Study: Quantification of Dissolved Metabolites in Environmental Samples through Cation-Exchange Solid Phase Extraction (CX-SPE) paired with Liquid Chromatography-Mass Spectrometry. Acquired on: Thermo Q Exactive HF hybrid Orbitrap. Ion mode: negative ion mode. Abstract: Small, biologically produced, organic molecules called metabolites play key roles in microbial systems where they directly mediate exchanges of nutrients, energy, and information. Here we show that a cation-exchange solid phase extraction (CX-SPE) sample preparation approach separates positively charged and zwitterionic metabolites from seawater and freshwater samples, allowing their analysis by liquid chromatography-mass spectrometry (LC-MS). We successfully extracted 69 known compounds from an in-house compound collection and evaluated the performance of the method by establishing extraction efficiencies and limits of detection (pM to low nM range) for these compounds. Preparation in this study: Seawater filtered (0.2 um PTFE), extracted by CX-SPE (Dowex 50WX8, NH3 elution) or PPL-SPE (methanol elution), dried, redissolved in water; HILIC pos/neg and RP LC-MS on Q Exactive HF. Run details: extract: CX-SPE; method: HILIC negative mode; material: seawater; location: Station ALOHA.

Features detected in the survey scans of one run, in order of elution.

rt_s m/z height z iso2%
1031 212.019 6.4e4 - -
1031 220.936 5.9e4 - -
1032 198.954 1.0e5 - -
1032 171.102 5.2e4 - -
1032 196.903 4.3e4 - -
1037 61.002 1.3e5 - -
1038 61.996 2.7e5 - -
1038 61.027 6.4e4 - -
1038 226.073 4.5e4 - -
1038 158.055 4.4e4 - -
1039 61.115 1.8e5 - -
1039 211.278 6.1e4 - -
1039 212.877 5.6e4 - -
1041 426.860 5.0e4 - -
1043 214.081 2.1e5 - -
1047 96.976 3.2e5 - -
1048 122.035 3.1e5 - -
1050 209.009 1.4e5 - -
1051 61.996 2.5e5 - -
1051 141.000 1.4e5 - -
1051 117.020 5.4e4 - -
1052 360.889 6.1e4 - -
1054 138.066 1.9e5 - -
1054 298.914 6.1e4 - -
1054 61.005 4.4e4 - -
1055 61.115 1.1e5 - -
1065 125.899 6.4e4 - -
1066 215.010 4.5e4 - -
1068 125.035 2.6e5 - -
1068 116.024 2.5e5 - -
1068 94.004 1.3e5 - -
1068 76.003 1.2e5 - -
1068 135.030 1.2e5 - -
1068 205.073 1.1e5 - -
1068 117.020 1.1e5 - -
1068 225.089 1.1e5 - -
1068 161.083 1.0e5 - -
1068 147.030 1.0e5 - -
1068 156.056 1.0e5 - -
1068 176.046 9.3e4 - -
1068 196.063 8.6e4 - -
1068 255.100 7.2e4 - -
1068 217.073 6.8e4 - -
1068 241.085 6.6e4 - -
1068 147.056 6.6e4 - -
1068 215.094 5.9e4 - -
1068 170.047 5.2e4 - -
1068 135.038 4.6e4 - -
1068 187.082 4.6e4 - -
1068 240.089 4.4e4 - -
1068 244.084 4.3e4 - -
1070 61.002 1.1e5 - -
1070 138.987 4.3e4 - -
1072 61.027 6.1e4 - -
1072 260.929 4.7e4 - -
1073 212.132 6.8e4 - -
1073 116.934 5.0e4 - -
1074 242.176 5.4e4 - -
1075 92.049 1.4e5 - -
1075 212.017 6.1e4 - -
1079 121.059 5.1e4 - -
1079 108.044 4.6e4 - -
1079 197.083 4.5e4 - -
1080 104.024 8.5e4 - -
1083 320.896 7.9e4 - -
1083 125.899 6.0e4 - -
1083 123.030 5.6e4 - -
1084 309.886 7.3e4 - -
1084 61.027 6.9e4 - -
1085 227.100 4.6e4 - -
1087 61.002 8.5e4 - -
1091 61.115 1.0e5 - -
1091 212.134 5.1e4 - -
1093 61.036 5.2e4 - -
1097 61.998 7.2e4 - -
1105 61.002 9.7e4 - -
1108 196.976 1.2e5 - -
1108 212.132 6.1e4 - -
1110 76.987 1.1e5 - -
1110 84.027 7.5e4 - -
1110 170.028 4.4e4 - -
1111 141.000 1.2e5 - -
1111 212.019 7.4e4 - -
1111 61.036 6.2e4 - -
1111 172.070 4.6e4 - -
1112 61.017 9.1e4 - -
1112 61.027 6.3e4 - -
1113 148.062 5.0e4 - -
1113 210.932 4.4e4 - -
1115 158.035 7.3e4 - -
1115 181.073 5.4e4 - -
1115 182.047 5.0e4 - -
1115 158.055 4.5e4 - -
1115 119.035 4.4e4 - -
1116 121.040 2.8e5 - -
1116 214.080 2.5e5 - -
1116 117.020 8.5e4 - -
1116 142.040 8.1e4 - -
1116 227.105 7.4e4 - -
1116 169.051 6.0e4 - -
1116 215.094 5.6e4 - -
1116 155.036 5.4e4 - -
1116 207.088 4.9e4 - -
1117 101.023 1.2e5 - -
1117 188.057 1.0e5 - -
1117 160.062 1.0e5 - -
1117 158.046 8.6e4 - -
1117 114.935 8.4e4 - -
1117 162.078 7.8e4 - -
1117 203.057 6.7e4 - -
1117 137.054 4.7e4 - -
1119 212.016 6.2e4 - -
1121 114.935 6.5e4 - -
1125 94.004 1.2e5 - -
1125 104.024 8.0e4 - -
1125 115.014 6.2e4 - -
1126 65.997 2.5e5 - -
1126 69.008 1.8e5 - -
1126 97.003 6.0e4 - -
1130 61.115 1.3e5 - -
1130 146.046 4.9e4 - -
1130 108.032 4.6e4 - -
1130 212.877 4.4e4 - -
1130 182.057 4.3e4 - -
1131 139.006 9.1e4 - -
1131 114.935 8.0e4 - -
1131 211.278 4.9e4 - -
1131 227.101 4.5e4 - -
1132 61.998 6.2e4 - -
1134 125.899 7.2e4 - -
1136 270.992 8.5e4 - -
1138 214.081 2.1e5 1 -
1143 225.999 5.0e4 - -
1147 115.029 8.4e4 - -
1147 185.046 8.4e4 - -
1147 244.084 4.8e4 - -
1147 96.044 4.7e4 - -
1147 246.100 4.5e4 - -
1148 114.935 7.6e4 - -
1149 96.976 3.2e5 - -
1149 227.105 7.9e4 - -
1153 184.062 1.5e5 - -
1153 183.067 1.2e5 - -
1153 169.051 9.2e4 - -
1153 199.062 9.1e4 - -
1153 155.036 8.2e4 - -
1153 240.089 5.7e4 - -
1153 192.077 5.5e4 - -
1153 190.062 5.3e4 - -
1153 144.020 5.3e4 - -
1153 234.100 4.8e4 - -
1153 224.094 4.8e4 - -
1153 230.069 4.5e4 - -
1153 135.038 4.5e4 - -
1153 180.041 4.3e4 - -
1153 149.071 4.3e4 - -
1153 201.089 4.3e4 - -
1154 173.035 6.5e4 - -
1154 61.027 6.0e4 - -
1155 96.969 1.5e5 - -
1155 61.003 9.2e4 - -
1156 73.028 1.3e5 - -
1156 210.079 1.2e5 - -
1156 146.046 4.4e4 - -
1157 117.020 1.1e5 - -
1157 154.062 1.0e5 - -
1157 199.074 7.4e4 - -
1157 226.073 6.7e4 - -
1157 242.105 5.0e4 - -
1157 160.070 4.6e4 - -
1157 220.936 4.3e4 - -
1157 298.914 4.2e4 - -
1159 267.100 4.7e4 - -
1161 211.278 4.5e4 - -
1164 114.935 7.2e4 - -
1165 125.899 5.9e4 - -
1166 61.004 4.9e4 - -
1170 212.017 6.5e4 - -
1170 225.004 4.9e4 - -
1170 117.928 4.6e4 - -
1172 138.940 4.3e4 - -
1173 244.976 8.5e4 - -
1174 157.086 4.9e4 - -
1175 138.019 9.6e4 - -
1175 61.027 5.1e4 - -
1176 114.935 6.4e4 - -
1176 235.122 4.5e4 - -
1177 61.017 9.2e4 - -
1182 61.027 6.5e4 - -
1185 155.946 5.0e4 - -
1186 182.490 5.4e4 - -
1187 212.131 7.1e4 - -
1187 244.084 5.8e4 - -
1188 212.019 6.8e4 - -
1190 256.086 4.4e4 - -
1192 205.491 9.9e4 - -
1193 61.115 1.4e5 - -
1194 61.036 6.1e4 - -
1196 61.009 4.3e4 - -
1197 145.983 4.5e4 - -
